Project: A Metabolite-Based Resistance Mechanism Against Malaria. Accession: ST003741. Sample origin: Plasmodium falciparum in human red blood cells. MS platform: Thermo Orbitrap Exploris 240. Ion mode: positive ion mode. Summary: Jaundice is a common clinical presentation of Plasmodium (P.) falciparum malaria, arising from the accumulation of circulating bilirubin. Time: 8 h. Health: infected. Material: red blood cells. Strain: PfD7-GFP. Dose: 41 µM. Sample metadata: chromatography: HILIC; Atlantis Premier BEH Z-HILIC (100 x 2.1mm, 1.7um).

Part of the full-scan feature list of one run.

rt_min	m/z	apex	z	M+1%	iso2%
15.82	759.7015	2.9e5	-	-	-
15.82	307.0827	2.8e5	-	-	-
15.82	802.4189	2.7e5	-	-	-
15.82	893.5866	2.6e5	1	81	-
15.82	887.8201	2.6e5	-	-	-
15.82	889.1146	2.5e5	-	-	-
15.82	846.6082	2.5e5	-	-	-
15.82	793.8921	2.5e5	-	-	-
15.82	68.2406	2.1e5	-	-	-
15.82	88.5737	2.0e5	-	-	-
15.82	98.9875	1.8e5	-	-	-
15.82	93.5006	1.7e5	-	-	-
15.82	893.6465	1.5e5	-	-	-
15.84	759.5516	4.9e5	-	-	-
15.84	889.6448	4.8e5	-	-	-
15.84	805.5816	3.7e5	-	-	-
15.84	172.1328	3.2e5	-	-	-
15.84	896.4082	3.2e5	-	-	-
15.84	93.4697	3.0e5	-	-	-
15.84	795.0518	3.0e5	-	-	-
15.84	666.0694	3.0e5	-	-	-
15.84	98.9744	3.0e5	-	-	-
15.84	885.6861	3.0e5	-	-	-
15.84	890.2917	3.0e5	-	-	-
15.84	842.9991	3.0e5	-	-	-
15.84	93.4882	2.9e5	-	-	-
15.84	896.6430	2.8e5	-	-	-
15.84	890.1738	2.7e5	-	-	-
15.84	837.8856	2.7e5	-	-	-
15.84	793.2071	2.7e5	-	-	-
15.84	837.1079	2.7e5	-	-	-
15.84	888.7606	2.6e5	-	-	-
15.84	779.3341	2.4e5	-	-	-
15.84	98.9678	2.4e5	-	-	-
15.84	887.0535	2.0e5	-	-	-
15.84	837.2194	1.9e5	-	-	-
15.84	888.5259	1.7e5	-	-	-
15.84	886.2912	1.7e5	-	-	-
15.84	93.5068	1.6e5	-	-	-
15.84	835.8860	1.5e5	2	148	-
15.85	840.7219	5.2e5	-	-	-
15.85	887.9966	4.4e5	-	-	-
15.85	857.3677	4.3e5	-	-	-
15.85	887.4084	4.2e5	-	-	-
15.85	839.1090	3.6e5	-	-	-
15.85	885.4633	3.6e5	-	-	-
15.85	840.7761	3.4e5	-	-	-
15.85	838.4969	3.0e5	3	204	-
15.85	890.1153	2.9e5	-	-	-
15.85	721.5731	2.7e5	-	-	-
15.85	857.2672	2.6e5	-	-	-
15.85	888.4677	2.6e5	-	-	-
15.85	755.0467	2.2e5	-	-	-
15.85	794.0493	2.1e5	-	-	-
15.85	188.1276	2.0e5	-	-	-
15.85	98.9613	1.8e5	-	-	-
15.85	670.0755	1.5e5	-	-	-
15.85	308.0906	1.3e5	-	-	-
15.87	888.1148	5.0e5	-	-	-
15.87	891.8814	4.8e5	1	63	73
15.87	779.6085	4.8e5	-	-	-
15.87	795.4209	4.1e5	-	-	-
15.87	723.2397	3.9e5	-	-	-
15.87	841.9435	3.7e5	2	138	-
15.87	888.5837	3.6e5	-	-	-
15.87	844.7197	3.5e5	-	-	-
15.87	886.5841	3.1e5	-	-	-
15.87	887.1734	3.0e5	-	-	-
15.87	798.6852	2.2e5	-	-	-
15.87	98.9809	2.1e5	-	-	-
15.87	889.3515	1.9e5	-	-	-
15.87	651.1140	1.6e5	-	-	-
15.87	98.9548	1.5e5	-	-	-
15.88	889.8804	5.5e5	-	-	-
15.88	893.1156	5.5e5	-	-	-
15.88	721.0962	4.8e5	-	-	-
15.88	891.3511	4.7e5	-	-	-
15.88	846.7745	4.1e5	-	-	-
15.88	797.7890	4.0e5	-	-	-
15.88	797.5798	4.0e5	-	-	-
15.88	836.2748	3.8e5	1	70	-
15.88	888.1729	3.7e5	-	-	-
15.88	842.0542	3.5e5	-	-	-
15.88	794.2079	3.4e5	-	-	-
15.88	887.8784	3.2e5	-	-	-
15.88	721.0483	3.0e5	-	-	-
15.88	756.5004	2.9e5	-	-	-
15.88	888.9387	2.5e5	-	-	-
15.88	793.9436	2.5e5	-	-	-
15.88	839.5544	2.3e5	-	-	-
15.88	759.9980	2.1e5	-	-	-
15.88	858.4485	2.1e5	-	-	-
15.88	765.3533	1.9e5	-	-	-
15.88	88.5503	1.7e5	-	-	-
15.90	837.9399	5.3e5	-	-	-
15.90	759.2005	5.1e5	-	-	-
15.90	838.9417	4.9e5	1	65	101
15.90	891.5273	4.5e5	-	-	-
15.90	837.3297	4.0e5	-	-	-
15.90	850.4467	3.5e5	-	-	-
15.90	802.4720	3.4e5	-	-	-
15.90	857.6688	3.2e5	-	-	-
15.90	723.4781	3.1e5	-	-	-
15.90	885.7415	3.1e5	-	-	-
15.90	93.4821	3.0e5	-	-	-
15.90	838.3852	2.8e5	3	145	-
15.90	892.2927	2.7e5	-	-	-
15.90	93.4944	2.5e5	-	-	-
15.90	723.0957	2.4e5	-	-	-
15.90	848.2741	2.2e5	-	-	-
15.90	793.1010	1.6e5	-	-	-
15.90	762.2477	1.5e5	-	-	-
15.91	798.5783	5.2e5	-	-	-
15.91	838.0525	4.8e5	2	122	-
15.91	843.3306	4.2e5	-	-	-
15.91	846.8865	3.6e5	-	-	-
15.91	721.5253	3.4e5	-	-	-
15.91	723.3825	3.0e5	-	-	-
15.91	888.9956	2.3e5	-	-	-
15.91	892.7607	2.0e5	-	-	-
15.93	850.3361	4.3e5	-	-	-
15.93	793.9975	4.1e5	-	-	-
15.93	797.9466	4.1e5	-	-	-
15.93	887.3489	4.0e5	-	-	-
15.93	842.7768	3.8e5	-	-	-
15.93	844.6627	3.1e5	-	-	-
15.93	805.7402	2.9e5	-	-	-
15.93	779.5171	2.8e5	-	-	-
15.93	93.4759	2.8e5	-	-	-
15.93	757.8509	2.5e5	-	-	-
15.93	759.8003	2.4e5	-	-	-
15.93	844.9408	1.5e5	-	-	-
15.93	88.5854	1.3e5	-	-	-
15.94	885.5782	4.6e5	-	-	-
15.94	892.2336	4.0e5	-	-	-
15.94	813.1616	2.8e5	-	-	-
15.94	842.9430	2.6e5	-	-	-
15.94	850.5581	2.6e5	-	-	-
15.94	802.5224	2.5e5	-	-	-
15.94	882.6308	1.8e5	-	-	-
15.96	800.2073	4.2e5	-	-	-
15.96	800.1013	3.5e5	-	-	-
15.96	756.5989	3.5e5	-	-	-
15.96	794.1554	2.9e5	-	-	-
15.96	887.4667	2.6e5	-	-	-
15.96	754.9984	2.2e5	-	-	-
15.96	88.5562	2.0e5	-	-	-
15.97	796.0519	5.4e5	-	-	-
15.97	838.3317	4.6e5	-	-	-
15.97	796.4730	4.4e5	-	-	-
15.97	723.3349	3.9e5	-	-	-
15.97	794.9995	3.8e5	-	-	-
15.97	795.3670	3.1e5	-	-	-
15.97	844.1615	3.0e5	-	-	-
15.97	88.5679	2.5e5	-	-	-
15.97	798.7889	2.2e5	-	-	-
15.97	88.5620	2.2e5	-	-	-
15.97	846.9410	2.2e5	-	-	-
15.99	757.6517	4.5e5	1	43	-
15.99	800.3131	3.6e5	-	-	-
15.99	838.4408	3.5e5	1	81	-
15.99	813.2151	2.0e5	-	-	-
15.99	88.5796	1.6e5	-	-	-
15.99	846.9958	1.6e5	-	-	-
16.01	838.2193	3.8e5	-	-	-
16.01	723.4308	3.6e5	-	-	-
16.01	846.6625	3.5e5	-	-	-
16.01	842.9976	2.8e5	-	-	-
16.01	799.8911	2.7e5	-	-	-
16.01	896.7604	2.6e5	-	-	-
16.01	839.2761	2.6e5	2	101	-
16.01	805.4234	2.6e5	-	-	-
16.01	801.3643	2.0e5	-	-	-
16.01	836.2741	1.9e5	-	-	-
16.01	802.6279	1.4e5	-	-	-
16.01	305.3025	1.3e5	-	-	-
16.01	804.3111	1.3e5	-	-	-
16.02	184.9851	4.0e5	-	-	-
16.02	839.7205	3.7e5	-	-	-
16.02	805.6342	3.4e5	-	-	-
16.02	892.4104	3.2e5	-	-	-
16.02	893.7592	3.2e5	-	-	-
16.02	795.5254	2.9e5	-	-	-
16.02	797.6834	2.7e5	-	-	-
16.02	765.4533	2.5e5	-	-	-
16.02	893.6459	1.9e5	-	-	-
16.02	793.8396	1.8e5	-	-	-
16.02	888.4677	1.6e5	-	-	-
16.02	757.9489	1.5e5	-	-	-
16.02	793.2614	1.1e5	-	-	-
16.04	844.3840	4.8e5	-	-	-
16.04	836.4407	3.2e5	-	-	-
16.04	795.5778	2.6e5	-	-	-
16.04	794.3666	2.1e5	-	-	-
16.04	892.8201	1.9e5	-	-	-
16.04	846.2170	1.7e5	-	-	-
16.05	758.0489	1.7e5	-	-	-
16.05	759.9969	1.2e5	-	-	-
16.07	838.1637	4.4e5	1	52	-
16.07	844.2731	3.7e5	-	-	-
16.07	838.6089	3.1e5	-	-	-
16.07	837.3296	3.0e5	-	-	-
16.07	844.1091	3.0e5	-	-	-
16.07	794.0499	2.7e5	-	-	-
16.07	796.6848	2.7e5	-	-	-
16.07	795.1030	2.0e5	-	-	-
16.07	844.8859	1.9e5	-	-	-
16.07	428.0357	1.7e5	-	-	-
16.07	93.4574	1.3e5	-	-	-
16.08	894.1114	3.4e5	-	-	-
16.08	794.8403	3.4e5	-	-	-
16.08	886.6437	3.0e5	-	-	-
16.08	846.6059	2.6e5	-	-	-
16.08	887.2888	2.5e5	-	-	-
16.08	840.0526	2.5e5	-	-	-
16.08	723.0955	2.2e5	-	-	-
16.08	802.1545	2.0e5	-	-	-
16.08	721.0473	1.8e5	-	-	-
16.08	131.1175	1.1e5	-	-	-
16.10	891.5853	4.0e5	-	-	-
16.10	887.9372	2.4e5	-	-	-
16.10	888.8786	2.1e5	-	-	-
16.10	793.1545	2.1e5	-	-	-
16.10	887.7028	1.7e5	-	-	-
16.10	688.5017	1.6e5	-	-	-
16.11	838.9977	4.4e5	-	-	-
16.11	723.2393	3.2e5	-	-	-
16.11	896.5847	2.6e5	-	-	-
16.11	378.0569	2.2e5	-	-	-
16.11	836.9398	2.1e5	3	77	-
16.11	802.4186	2.0e5	-	-	-
16.13	889.8219	5.2e5	-	-	-
16.13	799.6843	4.9e5	-	-	-
16.13	799.9959	4.6e5	-	-	-
16.13	721.4778	4.6e5	-	-	-
16.13	794.7347	3.5e5	-	-	-
16.13	805.5819	3.0e5	-	-	-
16.13	802.2083	2.9e5	-	-	-
16.13	758.3498	2.6e5	-	-	-
16.13	896.4071	2.4e5	-	-	-
16.13	798.6306	2.4e5	-	-	-
16.13	758.0000	2.1e5	-	-	-
16.13	850.6689	1.9e5	-	-	-
16.13	795.6834	1.8e5	-	-	-
16.13	795.0519	1.4e5	-	-	-
16.13	136.0614	1.3e5	-	-	-
16.14	843.1098	2.2e5	-	-	-
16.14	802.2602	1.9e5	-	-	-
16.14	793.0498	1.6e5	-	-	-
16.14	723.1434	1.2e5	-	-	-
16.14	98.9547	1.2e5	-	-	-
16.16	844.4399	5.1e5	-	-	-
16.16	844.5499	5.0e5	-	-	-
16.16	842.1659	4.9e5	-	-	-
16.16	756.6501	3.6e5	-	-	-
16.16	838.3312	2.7e5	3	162	-
16.16	839.8875	2.3e5	-	-	-
16.16	759.1010	2.2e5	-	-	-
16.16	805.4755	1.9e5	-	-	-
16.16	837.1638	1.9e5	-	-	-
16.16	885.8535	1.7e5	-	-	-
16.16	758.4510	1.2e5	-	-	-
16.17	838.2740	3.6e5	-	-	-
16.17	841.9986	3.5e5	1	60	-
16.17	796.0505	3.4e5	-	-	-
16.17	794.5776	3.3e5	-	-	-
16.17	839.6637	3.2e5	2	128	-
16.17	845.0005	2.8e5	-	-	-
16.17	844.7750	2.3e5	-	-	-
16.17	802.3647	2.3e5	-	-	-
16.17	887.8790	2.1e5	-	-	-
16.17	882.4080	2.0e5	-	-	-
16.17	795.6300	1.8e5	-	-	-
16.17	795.8423	1.8e5	-	-	-
16.17	850.0546	1.8e5	-	-	-
16.17	890.1733	1.7e5	-	-	-
16.17	800.5771	1.7e5	-	-	-
16.17	765.3515	1.5e5	-	-	-
16.17	144.9565	1.0e5	-	-	-
16.17	886.7617	9.4e4	-	-	-
16.19	798.5788	4.7e5	-	-	-
16.19	756.4495	2.7e5	-	-	-
16.19	795.5252	2.4e5	-	-	-
16.19	850.1122	2.0e5	-	-	-
16.19	759.8481	1.6e5	-	-	-
16.20	798.3149	4.6e5	-	-	-
16.20	800.1545	4.4e5	-	-	-
16.20	890.0572	4.3e5	-	-	-
16.20	893.9952	4.2e5	-	-	-
16.20	892.4120	3.3e5	-	-	-
16.20	805.6872	3.2e5	-	-	-
16.20	838.4427	2.7e5	-	-	-
16.20	802.1033	2.5e5	-	-	-
16.20	837.3861	2.4e5	-	-	-
16.20	837.2208	2.4e5	-	-	-
16.20	888.8223	1.5e5	-	-	-
16.22	841.8881	3.6e5	-	-	-
16.22	838.3869	3.4e5	-	-	-
16.22	794.9979	2.9e5	-	-	-
16.22	756.5498	2.7e5	-	-	-
16.22	794.5240	2.5e5	-	-	-
16.22	796.5780	2.4e5	-	-	-
16.22	688.5469	1.8e5	-	-	-
16.22	846.4407	1.7e5	-	-	-
16.24	799.9438	4.7e5	-	-	-
16.24	846.9407	3.2e5	-	-	-
16.24	759.7505	3.0e5	-	-	-
16.24	840.8327	2.7e5	-	-	-
16.24	723.4308	2.5e5	-	-	-
16.24	838.4962	2.5e5	-	-	-
16.24	758.3004	2.3e5	-	-	-
16.24	836.8321	1.9e5	-	-	-
16.24	851.5012	1.5e5	-	-	-
16.25	721.3823	5.0e5	-	-	-
16.25	844.6074	4.5e5	-	-	-
16.25	799.8919	2.9e5	-	-	-
16.25	858.3371	2.6e5	-	-	-
16.25	888.9971	2.2e5	-	-	-
16.25	885.9073	1.6e5	3	172	-
16.25	894.5829	1.3e5	-	-	-
16.27	850.2251	3.4e5	-	-	-
16.27	805.5296	3.3e5	-	-	-
16.27	794.6300	3.1e5	-	-	-
16.27	887.4083	2.4e5	-	-	-
16.27	838.6091	2.2e5	-	-	-
16.27	765.3031	2.0e5	-	-	-
16.27	765.4032	1.9e5	-	-	-
16.28	759.2503	4.8e5	-	-	-
16.28	839.0534	4.5e5	-	-	-
16.28	896.4666	2.8e5	-	-	-
16.28	896.6427	2.6e5	-	-	-
16.28	843.0524	2.4e5	-	-	-
16.28	795.9992	2.3e5	-	-	-
16.28	793.8403	2.1e5	-	-	-
16.28	892.5837	2.0e5	-	-	-
16.30	757.7513	2.5e5	-	-	-
16.30	794.3139	2.5e5	-	-	-
16.30	887.2897	2.4e5	-	-	-
16.30	813.0037	2.4e5	-	-	-
16.30	887.7014	2.3e5	-	-	-
16.30	858.1698	2.2e5	-	-	-
16.30	756.8996	2.0e5	-	-	-
16.30	688.5920	1.9e5	-	-	-
16.30	838.5541	1.8e5	-	-	-
16.30	839.8846	1.6e5	-	-	-
16.30	60.0442	1.5e5	-	-	-
16.30	836.6632	1.3e5	-	-	-
16.30	848.9403	1.0e5	-	-	-
16.31	850.5030	3.2e5	-	-	-
16.31	894.4067	2.8e5	-	-	-
16.31	845.6609	2.4e5	-	-	-
16.31	839.6644	2.4e5	-	-	-
16.31	892.5253	1.8e5	-	-	-
16.31	845.9969	1.7e5	-	-	-
16.31	754.3954	1.6e5	-	-	-
16.33	842.2209	5.0e5	-	-	-
16.33	805.4760	2.1e5	-	-	-
16.33	893.6427	2.0e5	-	-	-
16.33	813.1615	1.9e5	-	-	-
16.33	762.3973	1.9e5	-	-	-
16.33	851.6073	1.1e5	-	-	-
16.34	889.9392	4.9e5	-	-	-
16.34	759.1495	3.5e5	1	59	-
16.34	794.8932	3.4e5	-	-	-
16.34	894.2901	3.4e5	-	-	-
16.34	885.5209	3.2e5	-	-	-
16.34	839.4421	2.6e5	-	-	-
16.34	723.4790	2.2e5	-	-	-
16.34	840.1092	2.1e5	-	-	-
16.34	186.9805	1.6e5	-	-	-
16.36	800.2599	4.4e5	-	-	-
16.36	893.8178	3.0e5	-	-	-
16.36	794.9464	2.8e5	-	-	-
16.36	836.2750	2.1e5	-	-	-
16.36	886.4083	2.1e5	-	-	-
16.36	850.1128	1.9e5	2	139	-
16.36	758.2008	1.8e5	-	-	-
16.36	896.8212	1.5e5	-	-	-
16.36	836.3301	1.4e5	-	-	-
16.37	843.9439	5.2e5	-	-	-
16.37	796.3680	5.1e5	-	-	-
16.37	839.5534	3.8e5	-	-	-
16.37	839.4981	3.4e5	-	-	-
16.37	882.5207	1.9e5	-	-	-
16.37	885.4080	1.7e5	3	140	-
16.37	837.6077	1.6e5	-	-	-
16.37	721.0005	1.6e5	-	-	-
16.37	792.7341	1.6e5	-	-	-
16.37	801.3132	1.4e5	-	-	-
16.39	840.6655	4.8e5	-	-	-
16.39	797.6317	4.0e5	-	-	-
16.39	891.6445	3.5e5	-	-	-
16.39	802.3125	2.7e5	-	-	-
16.39	802.1006	2.6e5	-	-	-
16.39	850.1684	2.4e5	-	-	-
16.39	882.4638	2.3e5	-	-	-
16.39	760.2477	2.1e5	-	-	-
16.39	839.9428	2.0e5	-	-	-
16.41	757.6014	5.5e5	-	-	-
16.41	893.0560	4.6e5	-	-	-
